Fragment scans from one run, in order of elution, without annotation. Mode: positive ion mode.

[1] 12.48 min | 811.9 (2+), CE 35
[
- 666.2 | 145
- 666.9 | 81
- 680.2 | 462
- 681.0 | 221
- 722.7 | 92
- 723.4 | 78
- 728.1 | 65
- 736.9 | 1000
- 737.9 | 133
- 788.6 | 180
- 789.5 | 33
- 794.0 | 103
- 995.3 | 36
- 1065.3 | 45
- 1066.4 | 71
- 1067.4 | 61
- 1164.5 | 73
- 1165.5 | 173
- 1166.4 | 112
- 1221.4 | 36
- 1222.5 | 93
- 1223.5 | 63
]

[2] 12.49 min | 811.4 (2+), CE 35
[
- 308.3 | 39
- 666.2 | 219
- 667.0 | 64
- 680.1 | 747
- 681.0 | 163
- 722.7 | 212
- 723.5 | 61
- 727.7 | 67
- 736.3 | 302
- 737.0 | 1000
- 788.2 | 156
- 789.0 | 53
- 793.5 | 145
- 994.5 | 37
- 995.3 | 46
- 1065.4 | 79
- 1066.4 | 74
- 1164.5 | 150
- 1165.4 | 222
- 1166.6 | 49
- 1221.6 | 71
- 1222.5 | 107
]

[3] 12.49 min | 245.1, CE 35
[
- 113.1 | 1000
- 221.3 | 37
- 227.1 | 28
]

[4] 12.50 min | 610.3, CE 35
[
- 174.1 | 34
- 192.2 | 23
- 195.1 | 186
- 224.1 | 29
- 236.3 | 98
- 336.3 | 26
- 348.2 | 28
- 365.2 | 138
- 366.2 | 49
- 368.2 | 110
- 380.2 | 21
- 397.2 | 989
- 398.2 | 235
- 434.1 | 31
- 436.1 | 132
- 437.2 | 25
- 448.1 | 1000
- 449.3 | 235
- 577.2 | 219
- 578.3 | 79
- 591.3 | 24
- 592.3 | 31
]

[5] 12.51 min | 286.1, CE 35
[
- 123.3 | 76
- 124.2 | 1000
- 124.9 | 21
- 175.0 | 29
- 211.1 | 37
- 223.3 | 23
- 225.3 | 80
- 235.7 | 79
- 240.1 | 36
- 241.5 | 38
- 242.1 | 29
- 243.9 | 80
- 247.6 | 22
- 257.0 | 24
- 264.1 | 24
- 267.5 | 104
- 268.2 | 69
- 276.5 | 155
- 277.3 | 64
]

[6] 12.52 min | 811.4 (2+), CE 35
[
- 308.2 | 36
- 666.1 | 222
- 666.9 | 41
- 680.0 | 670
- 680.8 | 97
- 722.3 | 121
- 723.1 | 107
- 727.5 | 43
- 728.4 | 31
- 736.5 | 1000
- 737.4 | 162
- 788.0 | 156
- 788.9 | 43
- 793.5 | 75
- 994.4 | 46
- 1065.3 | 79
- 1066.5 | 59
- 1164.5 | 196
- 1165.5 | 159
- 1166.5 | 38
- 1221.4 | 96
- 1222.5 | 82
]

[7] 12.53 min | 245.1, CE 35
[
- 113.1 | 1000
]

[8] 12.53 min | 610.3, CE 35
[
- 174.2 | 37
- 195.1 | 178
- 224.2 | 20
- 236.2 | 99
- 336.2 | 26
- 365.2 | 147
- 366.3 | 43
- 368.2 | 123
- 380.3 | 29
- 397.2 | 1000
- 398.2 | 232
- 434.1 | 40
- 436.2 | 106
- 437.3 | 35
- 448.2 | 998
- 449.2 | 255
- 577.2 | 198
- 578.3 | 91
- 591.2 | 25
- 592.2 | 31
]

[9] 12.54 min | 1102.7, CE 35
[
- 339.1 | 84
- 339.9 | 37
- 391.2 | 63
- 485.3 | 165
- 486.3 | 196
- 487.3 | 47
- 504.4 | 43
- 505.3 | 48
- 607.3 | 77
- 608.3 | 137
- 638.4 | 44
- 647.2 | 178
- 648.2 | 255
- 665.1 | 651
- 666.3 | 1000
- 875.3 | 47
- 892.2 | 37
- 893.2 | 99
- 971.5 | 59
- 989.5 | 69
- 1044.2 | 403
- 1084.5 | 366
]

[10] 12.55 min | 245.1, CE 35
[
- 113.1 | 1000
]

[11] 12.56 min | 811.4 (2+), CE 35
[
- 665.8 | 103
- 666.5 | 171
- 680.1 | 673
- 680.9 | 109
- 722.6 | 140
- 723.5 | 42
- 727.6 | 53
- 736.6 | 1000
- 737.4 | 191
- 788.2 | 205
- 793.2 | 68
- 793.9 | 47
- 994.3 | 34
- 995.5 | 37
- 1065.3 | 91
- 1066.3 | 74
- 1164.5 | 183
- 1165.5 | 161
- 1166.5 | 42
- 1221.5 | 86
- 1222.5 | 90
- 1223.5 | 34
]

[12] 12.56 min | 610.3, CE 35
[
- 174.2 | 34
- 192.2 | 24
- 195.2 | 169
- 196.2 | 23
- 224.2 | 31
- 236.2 | 93
- 336.2 | 26
- 348.3 | 24
- 365.2 | 125
- 366.3 | 34
- 368.2 | 99
- 397.2 | 1000
- 398.2 | 255
- 404.3 | 24
- 434.2 | 34
- 436.1 | 124
- 437.1 | 25
- 448.2 | 989
- 449.2 | 259
- 577.2 | 246
- 578.2 | 91
- 592.2 | 41
]

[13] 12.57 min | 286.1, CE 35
[
- 86.4 | 47
- 124.2 | 1000
- 211.1 | 171
- 213.1 | 76
- 225.1 | 41
- 227.0 | 44
- 230.1 | 33
- 234.0 | 100
- 240.2 | 58
- 241.2 | 58
- 242.1 | 98
- 245.0 | 51
- 248.1 | 66
- 248.9 | 38
- 255.4 | 37
- 263.6 | 91
- 265.2 | 98
- 267.1 | 76
- 268.2 | 254
- 269.2 | 44
- 276.9 | 76
- 277.7 | 159
]

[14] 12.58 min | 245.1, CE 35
[
- 113.1 | 1000
]

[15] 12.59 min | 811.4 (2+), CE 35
[
- 308.3 | 54
- 666.1 | 403
- 666.9 | 70
- 679.8 | 585
- 680.4 | 814
- 722.6 | 289
- 723.4 | 55
- 727.7 | 127
- 728.6 | 60
- 736.3 | 993
- 737.0 | 1000
- 788.1 | 280
- 793.1 | 115
- 794.0 | 99
- 994.4 | 86
- 1065.4 | 143
- 1066.5 | 95
- 1164.4 | 332
- 1165.5 | 219
- 1166.5 | 72
- 1221.5 | 179
- 1222.5 | 159
]

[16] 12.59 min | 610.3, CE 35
[
- 174.2 | 38
- 195.1 | 180
- 224.2 | 34
- 236.1 | 107
- 336.2 | 27
- 348.3 | 28
- 365.3 | 139
- 366.3 | 60
- 368.2 | 103
- 369.1 | 25
- 397.2 | 935
- 398.2 | 261
- 413.2 | 22
- 434.2 | 24
- 436.1 | 127
- 437.2 | 27
- 448.2 | 1000
- 449.2 | 255
- 577.2 | 246
- 578.3 | 100
- 591.3 | 25
- 592.2 | 40
]

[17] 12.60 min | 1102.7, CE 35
[
- 339.1 | 48
- 485.3 | 134
- 486.3 | 158
- 487.1 | 32
- 504.2 | 51
- 514.2 | 40
- 607.3 | 95
- 608.3 | 104
- 633.3 | 49
- 647.3 | 172
- 648.2 | 187
- 665.3 | 793
- 666.2 | 1000
- 834.5 | 36
- 875.4 | 37
- 892.3 | 73
- 893.3 | 59
- 971.4 | 35
- 1043.7 | 70
- 1044.5 | 248
- 1084.0 | 61
- 1084.7 | 204
]

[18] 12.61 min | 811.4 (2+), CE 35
[
- 666.2 | 262
- 667.0 | 62
- 679.8 | 256
- 680.4 | 641
- 681.4 | 53
- 722.3 | 68
- 723.0 | 134
- 727.7 | 73
- 736.6 | 1000
- 737.4 | 312
- 788.4 | 212
- 793.1 | 58
- 793.9 | 60
- 995.3 | 48
- 1065.4 | 75
- 1066.4 | 72
- 1164.4 | 135
- 1165.4 | 242
- 1166.5 | 75
- 1221.5 | 71
- 1222.5 | 107
- 1223.5 | 51
]

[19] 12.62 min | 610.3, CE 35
[
- 174.1 | 27
- 192.2 | 21
- 195.1 | 167
- 224.2 | 24
- 236.1 | 97
- 348.2 | 20
- 365.2 | 166
- 366.2 | 55
- 368.2 | 97
- 369.1 | 25
- 397.2 | 981
- 398.2 | 241
- 434.2 | 32
- 436.2 | 123
- 437.3 | 27
- 448.2 | 1000
- 449.2 | 226
- 577.2 | 250
- 578.3 | 87
- 591.2 | 29
- 592.3 | 24
]

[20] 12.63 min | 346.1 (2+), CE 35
[
- 152.2 | 1000
]

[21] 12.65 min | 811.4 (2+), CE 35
[
- 308.2 | 52
- 666.1 | 319
- 680.0 | 1000
- 680.9 | 176
- 722.6 | 289
- 727.5 | 86
- 728.3 | 48
- 736.3 | 778
- 737.0 | 903
- 787.8 | 145
- 788.5 | 162
- 793.0 | 83
- 794.0 | 77
- 994.4 | 61
- 1065.5 | 154
- 1066.4 | 67
- 1164.5 | 283
- 1165.4 | 194
- 1166.5 | 71
- 1221.4 | 155
- 1222.4 | 122
- 1223.4 | 41
]

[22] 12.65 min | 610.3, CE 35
[
- 174.2 | 31
- 195.1 | 179
- 224.2 | 25
- 236.1 | 101
- 336.1 | 26
- 348.3 | 25
- 365.2 | 147
- 366.3 | 47
- 368.1 | 110
- 397.2 | 971
- 398.2 | 246
- 434.2 | 28
- 436.1 | 143
- 437.2 | 27
- 448.2 | 1000
- 449.2 | 228
- 577.2 | 234
- 578.2 | 87
- 591.2 | 24
- 592.2 | 35
]

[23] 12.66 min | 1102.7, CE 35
[
- 339.2 | 99
- 340.3 | 46
- 391.3 | 50
- 485.3 | 188
- 486.3 | 96
- 487.2 | 102
- 504.3 | 49
- 505.3 | 59
- 514.4 | 61
- 599.3 | 53
- 607.2 | 85
- 608.3 | 125
- 647.2 | 157
- 648.4 | 260
- 665.2 | 822
- 666.3 | 1000
- 834.8 | 55
- 892.4 | 99
- 893.3 | 64
- 1044.3 | 358
- 1083.8 | 45
- 1084.5 | 306
]

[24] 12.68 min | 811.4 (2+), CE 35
[
- 666.0 | 226
- 666.9 | 44
- 680.1 | 610
- 680.9 | 152
- 722.3 | 67
- 723.0 | 121
- 727.7 | 70
- 728.5 | 50
- 736.6 | 1000
- 737.5 | 204
- 787.8 | 62
- 788.5 | 124
- 792.8 | 48
- 793.6 | 95
- 994.4 | 51
- 1065.3 | 64
- 1066.5 | 57
- 1164.5 | 174
- 1165.5 | 194
- 1166.5 | 56
- 1221.5 | 89
- 1222.5 | 97
]

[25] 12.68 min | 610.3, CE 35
[
- 174.1 | 34
- 192.1 | 24
- 195.1 | 173
- 224.2 | 28
- 236.2 | 97
- 336.3 | 24
- 365.2 | 128
- 366.3 | 49
- 368.2 | 121
- 369.2 | 28
- 397.2 | 999
- 398.2 | 247
- 434.2 | 24
- 435.6 | 31
- 436.2 | 111
- 437.2 | 25
- 448.2 | 1000
- 449.2 | 220
- 577.2 | 232
- 578.2 | 92
- 591.3 | 24
- 592.3 | 26
]

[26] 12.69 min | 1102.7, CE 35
[
- 339.1 | 54
- 340.2 | 66
- 391.4 | 59
- 485.3 | 133
- 486.2 | 197
- 487.1 | 54
- 504.0 | 72
- 514.1 | 56
- 515.2 | 50
- 607.1 | 84
- 608.1 | 82
- 647.2 | 102
- 648.2 | 271
- 665.2 | 679
- 666.2 | 1000
- 745.9 | 69
- 892.3 | 97
- 893.3 | 59
- 989.2 | 64
- 1043.8 | 50
- 1044.5 | 293
- 1084.5 | 387
]

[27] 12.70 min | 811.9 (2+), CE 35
[
- 666.2 | 276
- 667.0 | 106
- 680.2 | 639
- 681.0 | 356
- 723.0 | 206
- 723.9 | 40
- 728.3 | 83
- 736.7 | 1000
- 737.4 | 624
- 788.6 | 176
- 793.2 | 47
- 794.0 | 100
- 994.4 | 40
- 995.4 | 73
- 1065.4 | 59
- 1066.4 | 85
- 1164.4 | 116
- 1165.4 | 266
- 1166.4 | 112
- 1221.4 | 55
- 1222.5 | 162
- 1223.5 | 72
]

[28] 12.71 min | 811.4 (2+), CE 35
[
- 308.2 | 53
- 665.7 | 171
- 666.4 | 197
- 680.1 | 759
- 681.0 | 221
- 722.3 | 110
- 723.1 | 203
- 727.8 | 72
- 736.3 | 526
- 736.9 | 1000
- 787.8 | 93
- 788.4 | 156
- 792.9 | 52
- 793.7 | 83
- 995.4 | 60
- 1065.4 | 130
- 1066.4 | 103
- 1164.5 | 185
- 1165.5 | 250
- 1166.5 | 73
- 1221.5 | 105
- 1222.4 | 115
]

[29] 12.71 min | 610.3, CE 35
[
- 174.3 | 35
- 195.2 | 173
- 224.2 | 31
- 236.2 | 85
- 336.2 | 24
- 348.2 | 26
- 365.2 | 147
- 366.2 | 44
- 368.2 | 101
- 369.3 | 33
- 397.2 | 964
- 398.2 | 302
- 404.3 | 23
- 434.1 | 28
- 436.1 | 152
- 437.2 | 27
- 448.1 | 1000
- 449.2 | 282
- 577.3 | 252
- 578.3 | 101
- 591.4 | 29
- 592.3 | 27
]

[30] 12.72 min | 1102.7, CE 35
[
- 339.3 | 74
- 372.2 | 46
- 485.2 | 122
- 486.4 | 167
- 487.3 | 46
- 504.2 | 41
- 514.1 | 45
- 599.2 | 82
- 607.4 | 126
- 608.5 | 119
- 632.4 | 96
- 633.4 | 78
- 647.3 | 203
- 648.3 | 162
- 665.3 | 848
- 666.3 | 1000
- 745.9 | 44
- 892.4 | 102
- 893.3 | 77
- 1043.3 | 49
- 1044.4 | 264
- 1084.5 | 366
]

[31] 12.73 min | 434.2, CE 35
[
- 185.2 | 97
- 195.2 | 21
- 203.1 | 348
- 213.0 | 93
- 302.2 | 1000
- 317.2 | 44
- 335.1 | 895
- 344.1 | 214
- 345.2 | 306
- 415.1 | 31
- 416.2 | 26
]

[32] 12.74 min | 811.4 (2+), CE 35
[
- 308.2 | 53
- 666.0 | 383
- 666.9 | 79
- 680.0 | 956
- 680.9 | 183
- 722.6 | 279
- 723.4 | 62
- 727.7 | 107
- 728.4 | 69
- 736.2 | 732
- 736.9 | 1000
- 788.1 | 250
- 793.6 | 118
- 994.4 | 54
- 995.4 | 55
- 1065.4 | 170
- 1066.5 | 99
- 1164.5 | 301
- 1165.5 | 250
- 1166.5 | 61
- 1221.5 | 139
- 1222.5 | 124
]

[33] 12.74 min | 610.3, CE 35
[
- 174.1 | 32
- 192.2 | 23
- 195.1 | 194
- 196.1 | 21
- 224.2 | 22
- 236.2 | 88
- 336.2 | 24
- 348.2 | 21
- 365.2 | 123
- 366.2 | 44
- 368.1 | 100
- 397.2 | 987
- 398.2 | 231
- 434.2 | 31
- 436.1 | 141
- 437.2 | 27
- 448.2 | 1000
- 449.2 | 222
- 577.2 | 237
- 578.2 | 91
- 591.3 | 20
- 592.2 | 34
]

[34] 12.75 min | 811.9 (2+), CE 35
[
- 665.9 | 100
- 666.6 | 230
- 680.2 | 669
- 681.0 | 300
- 722.9 | 181
- 723.6 | 81
- 727.7 | 49
- 728.6 | 71
- 736.7 | 1000
- 737.5 | 538
- 788.5 | 229
- 793.2 | 49
- 794.0 | 95
- 995.4 | 49
- 1065.4 | 57
- 1066.4 | 106
- 1067.4 | 44
- 1164.5 | 110
- 1165.5 | 232
- 1166.5 | 121
- 1222.5 | 138
- 1223.5 | 60
]

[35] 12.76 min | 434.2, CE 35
[
- 185.2 | 103
- 203.1 | 378
- 213.2 | 128
- 302.2 | 1000
- 317.2 | 66
- 335.2 | 997
- 344.2 | 259
- 345.1 | 268
- 415.2 | 27
]

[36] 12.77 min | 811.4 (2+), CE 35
[
- 308.2 | 34
- 665.8 | 126
- 666.5 | 161
- 680.1 | 751
- 681.0 | 124
- 722.7 | 261
- 723.4 | 44
- 727.7 | 59
- 728.5 | 32
- 736.6 | 1000
- 737.6 | 186
- 788.1 | 186
- 793.1 | 61
- 794.0 | 56
- 994.3 | 34
- 1065.4 | 91
- 1066.4 | 74
- 1164.4 | 182
- 1165.4 | 163
- 1166.4 | 52
- 1221.4 | 94
- 1222.4 | 81
]

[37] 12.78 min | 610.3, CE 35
[
- 174.2 | 34
- 192.2 | 26
- 195.2 | 193
- 224.2 | 32
- 236.2 | 87
- 348.3 | 26
- 365.3 | 139
- 366.3 | 57
- 368.2 | 109
- 380.1 | 28
- 397.2 | 983
- 398.2 | 272
- 413.3 | 23
- 434.2 | 36
- 436.0 | 166
- 437.2 | 30
- 448.2 | 1000
- 449.3 | 265
- 577.3 | 247
- 578.2 | 90
- 591.3 | 28
- 592.3 | 34
]

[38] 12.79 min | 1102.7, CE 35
[
- 339.1 | 49
- 340.2 | 45
- 391.2 | 102
- 485.2 | 134
- 486.2 | 214
- 487.3 | 50
- 504.3 | 46
- 505.2 | 65
- 515.1 | 69
- 607.2 | 71
- 608.3 | 124
- 632.4 | 45
- 647.3 | 214
- 648.3 | 237
- 665.2 | 752
- 666.3 | 1000
- 892.3 | 110
- 893.3 | 97
- 971.3 | 51
- 1043.8 | 143
- 1044.5 | 254
- 1084.4 | 484
]

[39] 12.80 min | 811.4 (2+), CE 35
[
- 666.0 | 222
- 667.0 | 58
- 679.8 | 353
- 680.5 | 393
- 722.6 | 170
- 723.4 | 35
- 727.7 | 58
- 736.5 | 1000
- 737.4 | 141
- 787.8 | 84
- 788.5 | 119
- 793.1 | 64
- 794.0 | 37
- 994.3 | 55
- 1065.4 | 97
- 1066.4 | 61
- 1164.4 | 189
- 1165.5 | 139
- 1166.5 | 41
- 1221.5 | 115
- 1222.5 | 84
- 1223.4 | 33
]

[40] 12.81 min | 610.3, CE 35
[
- 174.2 | 38
- 195.2 | 180
- 224.2 | 25
- 236.1 | 93
- 336.2 | 25
- 348.3 | 23
- 365.3 | 151
- 366.3 | 54
- 368.2 | 118
- 369.3 | 24
- 397.2 | 989
- 398.2 | 231
- 413.2 | 23
- 434.2 | 33
- 436.1 | 119
- 437.1 | 28
- 448.2 | 1000
- 449.2 | 250
- 577.2 | 242
- 578.2 | 96
- 591.2 | 25
- 592.2 | 28
]

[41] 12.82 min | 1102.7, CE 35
[
- 339.1 | 83
- 485.3 | 134
- 486.2 | 220
- 487.3 | 80
- 504.3 | 58
- 505.3 | 48
- 536.2 | 49
- 599.4 | 47
- 607.3 | 135
- 608.3 | 119
- 633.5 | 43
- 647.3 | 202
- 648.3 | 379
- 665.2 | 652
- 666.3 | 1000
- 746.3 | 76
- 834.9 | 54
- 891.7 | 56
- 892.4 | 42
- 893.3 | 76
- 1044.3 | 308
- 1084.5 | 364
]

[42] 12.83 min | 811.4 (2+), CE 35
[
- 666.0 | 191
- 666.9 | 40
- 679.7 | 369
- 680.5 | 449
- 722.6 | 194
- 728.1 | 47
- 736.5 | 1000
- 737.3 | 172
- 788.0 | 191
- 788.9 | 48
- 792.8 | 33
- 793.6 | 73
- 994.4 | 45
- 995.5 | 36
- 1065.4 | 90
- 1066.4 | 67
- 1164.5 | 190
- 1165.5 | 151
- 1166.4 | 50
- 1221.4 | 106
- 1222.4 | 84
- 1223.5 | 30
]

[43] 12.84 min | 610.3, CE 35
[
- 174.2 | 29
- 192.1 | 25
- 195.1 | 177
- 196.2 | 21
- 224.2 | 32
- 236.3 | 93
- 336.2 | 21
- 348.2 | 24
- 365.2 | 123
- 366.2 | 47
- 368.1 | 115
- 397.2 | 987
- 398.2 | 246
- 404.2 | 20
- 434.1 | 27
- 436.2 | 126
- 437.2 | 24
- 448.2 | 1000
- 449.2 | 225
- 577.2 | 236
- 578.2 | 94
- 592.1 | 34
]

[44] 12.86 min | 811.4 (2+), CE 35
[
- 308.2 | 37
- 666.0 | 242
- 667.0 | 36
- 680.0 | 676
- 681.0 | 124
- 722.6 | 189
- 723.4 | 38
- 727.6 | 94
- 736.6 | 1000
- 737.4 | 146
- 788.1 | 166
- 792.7 | 36
- 793.5 | 72
- 994.3 | 42
- 1065.4 | 89
- 1066.4 | 66
- 1164.4 | 210
- 1165.4 | 150
- 1166.5 | 45
- 1221.4 | 105
- 1222.5 | 70
- 1223.4 | 35
]

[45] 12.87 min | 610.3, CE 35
[
- 174.2 | 34
- 195.2 | 163
- 224.2 | 32
- 236.2 | 91
- 336.2 | 23
- 348.1 | 20
- 365.3 | 133
- 366.2 | 48
- 368.1 | 119
- 369.2 | 26
- 397.2 | 1000
- 398.3 | 232
- 413.2 | 22
- 434.1 | 31
- 436.1 | 124
- 437.2 | 21
- 448.2 | 988
- 449.2 | 201
- 577.2 | 221
- 578.2 | 84
- 591.2 | 24
- 592.1 | 32
]

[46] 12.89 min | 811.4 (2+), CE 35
[
- 666.1 | 234
- 666.9 | 69
- 679.7 | 304
- 680.5 | 479
- 722.6 | 163
- 723.4 | 48
- 728.0 | 67
- 736.6 | 1000
- 737.4 | 198
- 788.1 | 175
- 789.0 | 48
- 793.1 | 67
- 794.0 | 33
- 994.3 | 49
- 1065.3 | 72
- 1066.4 | 72
- 1067.5 | 33
- 1164.4 | 156
- 1165.4 | 168
- 1166.5 | 65
- 1221.4 | 83
- 1222.5 | 105
]

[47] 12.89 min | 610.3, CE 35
[
- 174.2 | 30
- 192.0 | 25
- 195.1 | 175
- 224.2 | 28
- 236.1 | 111
- 336.3 | 29
- 348.3 | 27
- 365.1 | 139
- 366.2 | 57
- 368.2 | 102
- 397.2 | 1000
- 398.2 | 186
- 413.3 | 22
- 434.2 | 34
- 436.1 | 138
- 437.1 | 24
- 448.2 | 1000
- 449.1 | 254
- 577.2 | 214
- 578.2 | 82
- 591.3 | 20
- 592.2 | 33
]

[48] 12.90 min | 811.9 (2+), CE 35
[
- 308.3 | 51
- 666.1 | 210
- 666.9 | 194
- 680.2 | 760
- 680.9 | 423
- 722.7 | 154
- 723.6 | 165
- 728.0 | 98
- 736.7 | 1000
- 737.4 | 729
- 788.6 | 304
- 793.6 | 135
- 794.6 | 74
- 995.5 | 50
- 1065.4 | 51
- 1066.4 | 99
- 1067.4 | 73
- 1164.5 | 101
- 1165.4 | 252
- 1166.5 | 180
- 1222.6 | 183
- 1223.6 | 94
]

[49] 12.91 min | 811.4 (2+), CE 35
[
- 308.1 | 42
- 666.2 | 271
- 667.1 | 44
- 680.1 | 693
- 680.9 | 168
- 722.3 | 60
- 723.0 | 168
- 727.7 | 74
- 736.6 | 1000
- 737.5 | 304
- 788.2 | 136
- 788.9 | 63
- 793.5 | 77
- 995.4 | 55
- 1065.4 | 74
- 1066.4 | 85
- 1164.5 | 150
- 1165.4 | 191
- 1166.4 | 60
- 1221.5 | 92
- 1222.5 | 129
- 1223.5 | 44
]

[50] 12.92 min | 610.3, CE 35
[
- 174.2 | 30
- 192.2 | 21
- 195.1 | 176
- 224.3 | 34
- 236.1 | 87
- 336.2 | 26
- 365.2 | 137
- 366.3 | 59
- 368.1 | 110
- 369.2 | 25
- 380.3 | 22
- 397.2 | 1000
- 398.2 | 259
- 434.2 | 29
- 436.2 | 136
- 437.2 | 38
- 448.2 | 983
- 449.2 | 251
- 577.2 | 220
- 578.2 | 102
- 591.2 | 25
- 592.2 | 27
]

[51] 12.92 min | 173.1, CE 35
[
- 57.2 | 29
- 58.2 | 29
- 86.2 | 39
- 89.1 | 31
- 91.3 | 62
- 99.0 | 36
- 100.3 | 71
- 101.1 | 51
- 114.2 | 55
- 117.2 | 94
- 124.3 | 47
- 127.2 | 30
- 129.1 | 49
- 130.2 | 147
- 131.9 | 1000
- 143.2 | 74
- 145.1 | 38
- 150.0 | 67
- 152.2 | 38
- 155.1 | 110
- 156.3 | 111
- 164.1 | 87
]

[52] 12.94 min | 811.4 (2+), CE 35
[
- 666.1 | 225
- 667.0 | 41
- 680.1 | 681
- 681.0 | 120
- 722.4 | 100
- 723.2 | 86
- 727.7 | 50
- 728.6 | 35
- 736.6 | 1000
- 737.4 | 119
- 787.8 | 80
- 788.5 | 97
- 793.4 | 45
- 994.4 | 42
- 995.4 | 30
- 1065.4 | 87
- 1066.5 | 65
- 1164.5 | 207
- 1165.4 | 147
- 1166.4 | 36
- 1221.5 | 108
- 1222.5 | 80
]

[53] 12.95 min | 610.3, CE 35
[
- 174.2 | 35
- 195.1 | 174
- 224.2 | 28
- 236.2 | 96
- 336.2 | 23
- 348.3 | 21
- 365.2 | 140
- 366.3 | 48
- 368.1 | 117
- 369.1 | 20
- 380.2 | 20
- 397.2 | 956
- 398.2 | 220
- 434.1 | 27
- 436.1 | 138
- 437.3 | 24
- 448.2 | 1000
- 449.2 | 232
- 577.2 | 230
- 578.2 | 74
- 591.2 | 26
- 592.2 | 37
]

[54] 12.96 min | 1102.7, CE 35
[
- 339.2 | 55
- 391.1 | 39
- 485.2 | 153
- 486.2 | 189
- 487.2 | 70
- 505.3 | 56
- 607.4 | 99
- 608.2 | 84
- 633.3 | 57
- 647.2 | 219
- 648.2 | 222
- 665.2 | 765
- 666.3 | 1000
- 834.4 | 49
- 892.1 | 50
- 893.5 | 42
- 971.4 | 60
- 988.5 | 39
- 989.3 | 37
- 1044.3 | 360
- 1084.0 | 93
- 1084.6 | 354
]

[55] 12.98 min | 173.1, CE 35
[
- 86.0 | 28
- 109.1 | 21
- 114.4 | 39
- 117.3 | 189
- 127.1 | 105
- 130.5 | 130
- 131.1 | 26
- 132.1 | 1000
- 141.4 | 22
- 143.0 | 29
- 145.1 | 221
- 155.2 | 355
- 156.0 | 39
- 164.2 | 82
]

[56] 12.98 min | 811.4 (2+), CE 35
[
- 308.2 | 49
- 666.1 | 276
- 667.1 | 47
- 679.7 | 202
- 680.4 | 639
- 681.3 | 85
- 722.6 | 173
- 723.6 | 49
- 728.1 | 72
- 736.7 | 1000
- 737.5 | 254
- 788.4 | 237
- 793.5 | 99
- 994.4 | 40
- 1065.4 | 58
- 1066.5 | 115
- 1164.5 | 168
- 1165.5 | 226
- 1166.4 | 66
- 1221.5 | 85
- 1222.5 | 112
- 1223.6 | 56
]

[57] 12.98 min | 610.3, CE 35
[
- 174.2 | 32
- 192.2 | 22
- 195.1 | 170
- 224.1 | 34
- 236.1 | 93
- 336.2 | 30
- 348.3 | 22
- 365.2 | 143
- 366.2 | 42
- 368.2 | 131
- 369.3 | 22
- 397.2 | 1000
- 398.2 | 225
- 413.3 | 23
- 434.2 | 28
- 436.1 | 131
- 448.2 | 967
- 449.2 | 220
- 560.2 | 20
- 577.2 | 237
- 578.2 | 84
- 592.2 | 32
]

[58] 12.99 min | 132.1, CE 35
[
- 86.2 | 1000
]

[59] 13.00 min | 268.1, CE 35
[
- 136.1 | 1000
]

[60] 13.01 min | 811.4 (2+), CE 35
[
- 666.1 | 312
- 667.0 | 71
- 679.8 | 443
- 680.4 | 758
- 722.6 | 207
- 723.5 | 49
- 727.6 | 75
- 736.2 | 606
- 736.9 | 1000
- 788.2 | 208
- 789.0 | 52
- 793.2 | 78
- 794.0 | 75
- 994.4 | 61
- 995.5 | 51
- 1065.4 | 124
- 1066.4 | 100
- 1164.4 | 270
- 1165.4 | 218
- 1221.5 | 132
- 1222.5 | 120
- 1223.5 | 51
]

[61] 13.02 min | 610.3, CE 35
[
- 174.1 | 32
- 192.2 | 30
- 195.2 | 183
- 224.1 | 21
- 236.2 | 112
- 365.3 | 142
- 366.2 | 61
- 368.2 | 113
- 380.3 | 26
- 397.2 | 1000
- 398.2 | 256
- 404.1 | 23
- 413.4 | 21
- 434.2 | 25
- 436.0 | 136
- 437.2 | 33
- 448.2 | 987
- 449.2 | 234
- 577.2 | 259
- 578.2 | 97
- 591.1 | 30
- 592.1 | 32
]

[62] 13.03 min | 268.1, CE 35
[
- 136.1 | 1000
]

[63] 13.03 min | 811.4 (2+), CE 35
[
- 665.8 | 191
- 666.5 | 240
- 680.0 | 909
- 680.9 | 206
- 722.3 | 150
- 723.0 | 175
- 727.6 | 84
- 728.4 | 55
- 736.3 | 728
- 737.0 | 1000
- 788.1 | 246
- 788.9 | 54
- 793.5 | 139
- 994.4 | 69
- 1065.4 | 136
- 1066.4 | 82
- 1164.5 | 291
- 1165.5 | 185
- 1166.5 | 62
- 1221.4 | 148
- 1222.4 | 112
- 1223.5 | 47
]

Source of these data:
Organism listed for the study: Spinacia oleracea
MS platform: LTQ-FT (Thermo Fisher Scientific)
Run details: tissue: leaf; cultivar: Nihon; organism: Spinacia oleracea
Accession: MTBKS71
